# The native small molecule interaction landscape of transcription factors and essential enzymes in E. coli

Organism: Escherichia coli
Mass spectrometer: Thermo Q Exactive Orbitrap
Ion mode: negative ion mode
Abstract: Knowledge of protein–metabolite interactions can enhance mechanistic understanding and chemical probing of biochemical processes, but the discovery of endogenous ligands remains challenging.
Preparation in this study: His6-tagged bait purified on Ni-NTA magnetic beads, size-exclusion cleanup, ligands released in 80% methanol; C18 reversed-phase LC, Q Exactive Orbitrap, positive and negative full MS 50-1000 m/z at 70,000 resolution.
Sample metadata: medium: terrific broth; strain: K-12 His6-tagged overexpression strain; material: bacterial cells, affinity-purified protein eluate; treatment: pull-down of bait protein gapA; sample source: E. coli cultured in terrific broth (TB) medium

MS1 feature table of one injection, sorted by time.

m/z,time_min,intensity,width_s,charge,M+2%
375.166,7.87,4.1e4,12,-,-
381.373,7.87,3.9e4,7,-,-
427.233,7.87,3.9e4,11,-,-
230.945,7.89,5.7e4,49,-,-
247.082,7.89,5.6e4,57,-,-
136.990,7.89,4.6e4,19,-,-
125.096,7.89,4.4e4,49,-,-
125.899,7.91,1.5e5,13,-,-
244.997,7.91,9.5e4,29,-,-
345.246,7.91,8.8e4,44,-,-
200.055,7.91,7.0e4,60,-,-
202.071,7.91,6.5e4,51,-,-
261.189,7.91,6.4e4,30,-,-
149.955,7.91,6.4e4,55,-,-
170.045,7.91,6.0e4,60,-,-
261.098,7.91,5.4e4,22,-,-
201.039,7.91,5.0e4,37,-,-
172.060,7.91,4.8e4,31,-,-
107.024,7.91,4.5e4,14,-,-
246.106,7.91,4.4e4,16,-,-
385.223,7.91,4.4e4,15,-,-
405.213,7.93,5.9e4,57,-,-
475.178,7.93,5.6e4,36,-,-
216.087,7.93,5.3e4,114,-,-
551.176,7.93,4.9e4,28,-,-
293.123,7.93,4.7e4,47,-,-
172.141,7.93,4.6e4,27,-,-
319.140,7.93,4.5e4,32,-,-
170.118,7.95,4.6e4,17,-,-
431.228,7.95,4.6e4,23,-,-
163.112,7.97,1.5e5,6,-,-
174.076,7.97,4.7e4,323,-,-
493.426,7.99,8.3e4,5,-,-
355.285,7.99,6.9e4,14,-,-
283.191,7.99,6.1e4,54,-,-
341.124,7.99,5.4e4,36,-,-
327.108,7.99,4.8e4,23,-,-
227.055,7.99,4.7e4,14,-,-
174.954,7.99,4.1e4,6,-,-
162.055,7.99,3.9e4,12,-,-
345.191,7.99,3.8e4,13,-,-
481.426,8.05,1.2e5,11,-,-
317.037,8.05,9.4e4,25,-,-
389.076,8.05,8.0e4,23,-,-
283.058,8.05,4.0e4,8,-,-
369.301,8.07,1.1e5,5,-,-
125.899,8.07,8.8e4,17,-,-
265.262,8.07,4.8e4,10,-,-
264.160,8.07,4.3e4,5,-,-
348.275,8.11,1.0e5,12,-,-
257.066,8.11,5.1e4,35,-,-
447.206,8.11,4.9e4,14,-,-
197.117,8.11,4.9e4,126,-,-
245.139,8.11,4.7e4,14,-,-
551.467,8.13,7.0e4,10,-,-
232.924,8.13,5.5e4,10,-,-
183.138,8.13,4.9e4,7,-,-
405.250,8.15,1.5e5,32,-,-
220.146,8.15,8.3e4,40,-,-
191.107,8.15,6.6e4,34,-,-
179.070,8.19,5.7e4,17,-,-
165.054,8.21,6.4e4,42,-,-
409.244,8.21,6.2e4,37,-,-
207.138,8.23,1.5e5,65,-,-
373.045,8.23,1.1e5,20,-,-
421.281,8.23,1.1e5,40,-,-
275.204,8.23,7.0e4,31,-,-
525.218,8.25,6.2e4,19,-,-
154.050,8.25,5.1e4,9,-,-
173.117,8.25,4.8e4,8,-,-
353.160,8.27,5.7e4,9,-,-
591.279,8.29,6.4e4,11,-,-
237.113,8.29,6.1e4,27,-,-
319.140,8.29,5.9e4,14,-,-
274.138,8.31,6.3e4,31,-,-
407.229,8.31,5.3e4,9,-,-
177.040,8.33,1.4e5,6,-,-
401.254,8.35,1.1e5,53,-,-
523.473,8.35,1.0e5,6,-,-
199.133,8.35,9.7e4,437,-,-
341.251,8.35,8.2e4,72,-,-
541.250,8.35,6.3e4,11,-,-
470.279,8.35,5.9e4,19,-,-
215.128,8.35,5.7e4,90,-,-
401.218,8.35,5.6e4,33,-,-
325.165,8.37,8.2e4,46,-,-
325.256,8.37,7.7e4,26,-,-
349.186,8.37,6.9e4,68,-,-
1249.757,8.39,1.1e5,5,-,-
343.303,8.41,1.3e5,32,-,-
325.311,8.41,9.8e4,11,-,-
285.171,8.41,5.8e4,24,-,-
269.175,8.41,5.6e4,9,-,-
355.340,8.43,1.0e5,20,-,-
399.202,8.44,8.4e4,52,-,-
271.155,8.44,7.5e4,40,-,-
215.111,8.44,6.7e4,52,-,-
261.134,8.46,1.0e5,69,-,-
243.051,8.46,8.5e4,31,-,-
289.220,8.46,6.9e4,25,-,-
383.171,8.48,7.0e4,18,-,-
210.076,8.48,6.8e4,71,-,-
332.287,8.50,1.0e5,28,-,-
339.181,8.50,6.9e4,33,-,-
357.319,8.52,1.2e5,40,-,-
303.236,8.52,1.2e5,33,-,-
371.207,8.52,1.2e5,28,-,-
333.273,8.52,1.1e5,33,-,-
180.841,8.52,1.1e5,7,-,-
403.234,8.52,1.1e5,33,-,-
138.969,8.52,1.1e5,12,-,-
161.912,8.52,1.0e5,28,-,-
346.286,8.52,9.5e4,21,-,-
151.075,8.52,9.5e4,53,-,-
593.514,8.52,8.7e4,5,-,-
421.244,8.52,8.1e4,7,-,-
383.280,8.52,7.6e4,7,-,-
189.076,8.52,6.6e4,12,-,-
617.390,8.54,1.5e5,6,-,-
315.181,8.54,8.3e4,52,-,-
327.236,8.56,1.5e5,48,-,-
155.001,8.56,1.4e5,38,-,-
359.298,8.56,1.0e5,40,-,-
244.997,8.56,7.6e4,9,-,-
196.061,8.56,7.4e4,14,-,-
527.321,8.58,1.3e5,5,-,-
355.140,8.58,7.6e4,6,-,-
200.055,8.58,7.2e4,15,-,-
330.255,8.64,1.4e5,41,-,-
169.016,8.64,1.0e5,22,-,-
377.254,8.64,1.0e5,20,-,-
417.286,8.64,9.6e4,14,-,-
479.268,8.64,8.3e4,10,-,-
171.084,8.66,1.0e5,29,-,-
361.186,8.66,8.0e4,9,-,-
358.277,8.68,1.3e5,28,-,-
551.343,8.70,8.2e4,12,-,-
257.066,8.72,8.0e4,23,-,-
355.176,8.74,1.4e5,44,-,-
193.071,8.74,1.2e5,7,-,-
415.233,8.74,1.0e5,37,-,-
283.082,8.74,1.0e5,13,-,-
200.055,8.74,9.6e4,10,-,-
349.241,8.74,9.2e4,13,-,-
151.987,8.74,9.2e4,22,-,-
243.018,8.74,8.2e4,12,-,-
135.893,8.75,1.5e5,23,-,-
169.998,8.75,1.4e5,55,-,-
470.260,8.75,1.4e5,48,-,-
401.291,8.75,1.3e5,33,-,-
387.239,8.75,1.3e5,51,-,-
648.418,8.75,1.3e5,17,-,-
525.219,8.75,1.3e5,34,-,-
461.258,8.75,1.1e5,45,-,-
299.026,8.75,1.1e5,19,-,-
373.241,8.75,1.0e5,9,-,-
575.248,8.75,9.9e4,7,-,-
327.108,8.75,9.8e4,24,-,-
185.100,8.75,9.7e4,34,-,-
283.191,8.75,9.3e4,35,-,-
315.181,8.75,8.8e4,7,-,-
413.218,8.75,8.4e4,10,-,-
271.155,8.75,8.4e4,8,-,-
439.247,8.77,9.2e4,6,-,-
265.261,8.79,1.3e5,28,-,-
173.956,8.79,9.1e4,17,-,-
172.060,8.79,8.7e4,24,-,-
203.055,8.81,1.1e5,58,-,-
195.102,8.81,8.0e4,7,-,-
122.023,8.83,1.4e5,463,-,-
374.272,8.83,1.1e5,40,-,-
168.019,8.83,1.1e5,42,-,-
341.124,8.83,1.1e5,31,-,-
715.591,8.83,1.1e5,27,-,-
229.144,8.83,1.1e5,32,-,-
611.309,8.83,1.0e5,7,-,-
246.106,8.83,9.9e4,19,-,-
369.155,8.83,9.0e4,22,-,-
198.113,8.85,1.0e5,27,-,-
339.145,8.85,9.7e4,6,-,-
136.039,8.87,1.0e5,29,-,-
421.244,8.89,9.6e4,12,-,-
178.993,8.89,9.0e4,10,-,-
199.133,8.91,1.2e5,24,-,-
528.248,8.91,1.1e5,24,-,-
477.289,8.91,1.1e5,30,-,-
172.097,8.91,1.0e5,50,-,-
154.050,8.91,9.7e4,16,-,-
415.197,8.93,1.1e5,17,-,-
226.071,8.93,1.0e5,12,-,-
551.343,8.93,1.0e5,6,-,-
196.061,8.95,9.1e4,12,-,-
189.076,8.95,8.7e4,12,-,-
196.024,8.95,8.2e4,8,-,-
445.240,9.01,1.5e5,73,-,-
717.570,9.01,1.5e5,64,-,-
401.181,9.01,1.3e5,13,-,-
339.290,9.01,1.3e5,26,-,-
327.108,9.01,1.2e5,7,-,-
174.076,9.01,1.0e5,9,-,-
261.134,9.01,1.0e5,12,-,-
271.155,9.01,8.9e4,12,-,-
369.240,9.01,8.9e4,8,-,-
795.568,9.03,1.1e5,8,-,-
244.119,9.03,1.1e5,81,-,-
180.066,9.03,9.9e4,12,-,-
311.114,9.04,1.2e5,99,-,-
110.023,9.06,1.1e5,24,-,-
277.129,9.06,1.1e5,10,-,-
170.995,9.06,1.1e5,52,-,-
611.309,9.08,1.4e5,12,-,-
302.985,9.08,1.3e5,70,-,-
201.040,9.08,9.6e4,22,-,-
196.061,9.10,1.1e5,9,-,-
130.991,9.10,1.0e5,22,-,-
415.197,9.12,1.1e5,8,-,-
509.242,9.12,1.0e5,7,-,-
587.255,9.12,1.0e5,17,-,-
479.286,9.12,9.9e4,21,-,-
169.016,9.12,9.1e4,10,-,-
227.165,9.14,1.1e5,49,-,-
122.023,9.14,9.9e4,7,-,-
616.320,9.14,9.2e4,5,-,-
333.155,9.14,9.1e4,23,-,-
425.231,9.16,1.3e5,15,-,-
246.106,9.16,1.3e5,19,-,-
503.226,9.16,1.2e5,43,-,-
355.176,9.16,1.2e5,16,-,-
151.042,9.16,1.1e5,6,-,-
123.007,9.16,1.1e5,49,-,-
369.155,9.16,1.1e5,43,-,-
447.260,9.16,9.7e4,7,-,-
198.113,9.16,9.4e4,5,-,-
487.211,9.16,9.1e4,21,-,-
227.055,9.18,1.0e5,9,-,-
281.103,9.18,9.5e4,22,-,-
339.290,9.20,1.3e5,14,-,-
281.248,9.20,1.1e5,7,-,-
529.268,9.20,1.1e5,42,-,-
275.150,9.20,1.1e5,65,-,-
127.002,9.22,1.3e5,31,-,-
185.100,9.22,1.0e5,32,-,-
297.170,9.22,1.0e5,9,-,-
214.024,9.22,9.7e4,14,-,-
216.095,9.24,1.4e5,50,-,-
231.123,9.24,1.3e5,62,-,-
155.001,9.24,1.3e5,13,-,-
171.084,9.24,1.1e5,12,-,-
154.050,9.24,1.1e5,29,-,-
268.155,9.24,1.0e5,7,-,-
118.013,9.24,9.9e4,12,-,-
196.024,9.24,8.8e4,10,-,-
369.241,9.26,1.4e5,34,-,-
195.102,9.26,9.9e4,31,-,-
172.097,9.30,1.1e5,10,-,-
179.070,9.30,8.4e4,7,-,-
158.081,9.31,1.1e5,19,-,-
220.082,9.31,9.8e4,14,-,-
236.095,9.31,9.4e4,15,-,-
359.134,9.31,9.2e4,9,-,-
401.181,9.33,1.4e5,31,-,-
135.893,9.33,1.3e5,14,-,-
389.182,9.33,1.3e5,66,-,-
243.051,9.33,1.2e5,6,-,-
247.118,9.33,1.1e5,31,-,-
299.186,9.33,1.1e5,72,-,-
373.150,9.33,1.0e5,23,-,-
271.013,9.33,1.0e5,16,-,-
174.076,9.33,9.5e4,13,-,-
178.993,9.33,9.3e4,10,-,-
299.026,9.35,1.0e5,10,-,-
191.107,9.43,9.3e4,10,-,-
194.045,9.45,1.2e5,15,-,-
343.158,9.45,9.8e4,12,-,-
503.226,9.45,8.5e4,9,-,-
131.070,9.47,8.1e4,16,-,-
124.998,9.49,1.2e5,16,-,-
467.318,9.49,1.1e5,6,-,-
389.272,9.49,9.8e4,8,-,-
112.998,9.51,1.1e5,15,-,-
541.338,9.51,1.0e5,16,-,-
125.899,9.55,1.0e5,7,-,-
214.024,9.56,1.2e5,30,-,-
115.075,9.56,1.2e5,7,-,-
620.382,9.56,1.1e5,7,-,-
361.186,9.56,9.2e4,10,-,-
282.146,9.60,1.2e5,7,-,-
491.322,9.60,1.2e5,12,-,-
139.006,9.60,9.3e4,12,-,-
130.050,9.62,1.0e5,6,-,-
355.140,9.64,9.8e4,24,-,-
385.186,9.66,1.1e5,24,-,-
587.255,9.66,1.1e5,24,-,-
152.985,9.68,1.3e5,87,-,-
281.103,9.68,1.0e5,8,-,-
302.985,9.68,1.0e5,19,-,-
287.077,9.70,9.2e4,8,-,-
127.002,9.72,1.3e5,12,-,-
477.343,9.72,1.1e5,27,-,-
134.864,9.72,1.1e5,7,-,-
194.081,9.72,1.1e5,8,-,-
343.158,9.72,1.0e5,21,-,-
158.892,9.72,9.1e4,19,-,-
387.166,9.74,1.4e5,87,-,-
541.322,9.74,1.4e5,16,-,-
274.137,9.74,1.2e5,37,-,-
485.212,9.74,1.1e5,9,-,-
378.302,9.74,9.8e4,9,-,-
297.047,9.74,9.0e4,13,-,-
491.304,9.74,8.7e4,16,-,-
553.341,9.78,1.5e5,27,-,-
714.300,9.78,1.3e5,19,-,-
521.314,9.78,1.3e5,7,-,-
433.316,9.78,1.1e5,13,-,-
137.009,9.78,1.1e5,8,-,-
339.290,9.78,1.0e5,13,-,-
142.095,9.78,8.8e4,10,-,-
203.092,9.80,9.3e4,12,-,-
347.262,9.82,1.2e5,13,-,-
163.075,9.83,9.6e4,15,-,-
368.264,9.83,9.1e4,13,-,-
675.326,9.85,1.3e5,24,-,-
